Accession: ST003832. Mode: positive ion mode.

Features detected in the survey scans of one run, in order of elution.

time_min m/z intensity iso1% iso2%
0.69 144.982 3.4e5 - -
0.97 182.190 1.1e5 - -
1.41 909.546 8.1e4 - -
1.44 812.542 3.5e5 43 -
1.44 840.573 3.1e5 44 -
1.44 577.519 1.8e5 46 -
1.44 87.622 1.3e5 - -
1.44 884.542 1.1e5 - -
1.44 339.289 8.2e4 - -
1.47 838.559 4.7e5 52 -
1.47 869.371 3.9e5 62 -
1.47 836.543 3.6e5 54 -
1.47 788.542 3.5e5 51 -
1.47 887.562 3.5e5 59 -
1.47 902.574 3.4e5 52 -
1.47 762.528 2.8e5 49 49
1.47 814.560 2.5e5 45 -
1.47 886.400 2.5e5 59 -
1.47 748.525 2.1e5 74 -
1.47 882.601 2.0e5 - -
1.47 943.419 1.9e5 63 -
1.47 605.550 1.6e5 - -
1.47 885.546 1.4e5 85 -
1.47 722.509 1.3e5 - -
1.47 842.587 1.3e5 - -
1.47 625.518 1.2e5 - -
1.47 721.506 1.1e5 - -
1.47 863.561 8.5e4 - -
1.47 702.211 8.2e4 191 -
1.47 100.509 6.7e4 - -
1.47 862.557 6.6e4 - -
1.47 87.839 6.5e4 - -
1.49 663.453 3.3e5 46 -
1.49 778.573 3.2e5 53 -
1.49 719.541 3.0e5 - -
1.49 351.243 2.6e5 72 -
1.49 824.614 2.3e5 - -
1.49 680.479 2.3e5 55 -
1.49 654.331 2.3e5 - -
1.49 538.520 2.2e5 50 -
1.49 716.522 2.1e5 44 -
1.49 880.586 2.0e5 61 -
1.49 864.645 2.0e5 79 -
1.49 776.552 1.8e5 63 -
1.49 526.361 1.7e5 58 -
1.49 884.612 1.6e5 - -
1.49 554.176 1.5e5 - -
1.49 878.568 1.3e5 - -
1.49 603.535 1.3e5 - -
1.49 628.193 1.3e5 - -
1.49 85.393 1.2e5 - -
1.49 89.617 1.2e5 - -
1.49 886.628 1.1e5 - -
1.49 674.286 1.0e5 - -
1.49 82.951 9.6e4 - -
1.49 764.557 9.6e4 - -
1.49 816.577 8.3e4 - -
1.49 852.553 8.3e4 - -
1.49 629.194 8.3e4 - -
1.49 89.952 6.8e4 - -
1.49 85.170 6.2e4 - -
1.49 71.085 6.1e4 - -
1.49 860.543 5.2e4 - -
1.52 820.620 4.8e5 61 -
1.52 780.588 3.6e5 42 -
1.52 824.649 3.5e5 50 24
1.52 822.599 3.1e5 61 -
1.52 89.953 2.8e5 - -
1.52 90.177 2.7e5 - -
1.52 805.556 2.6e5 - -
1.52 87.398 2.4e5 - -
1.52 818.604 2.3e5 - -
1.52 742.536 2.1e5 - -
1.52 820.582 2.0e5 - -
1.52 730.572 1.8e5 57 -
1.52 88.512 1.6e5 - -
1.52 92.508 1.6e5 - -
1.52 89.840 1.4e5 - -
1.52 738.542 1.4e5 - -
1.52 890.660 1.2e5 - -
1.52 84.283 1.1e5 - -
1.52 826.629 1.1e5 - -
1.52 864.575 1.0e5 - -
1.52 749.583 9.5e4 - -
1.52 92.284 9.5e4 - -
1.52 263.684 8.8e4 - -
1.52 684.202 7.8e4 - -
1.52 92.844 7.8e4 - -
1.52 83.617 7.5e4 - -
1.52 480.157 7.5e4 - -
1.52 90.401 7.2e4 - -
1.52 637.305 6.4e4 - -
1.52 86.727 6.1e4 - -
1.52 82.727 5.1e4 - -
1.54 754.535 4.8e5 45 -
1.54 87.623 4.4e5 - -
1.54 86.951 4.2e5 - -
1.54 721.591 2.8e5 - -
1.54 87.734 2.4e5 - -
1.54 84.396 2.3e5 - -
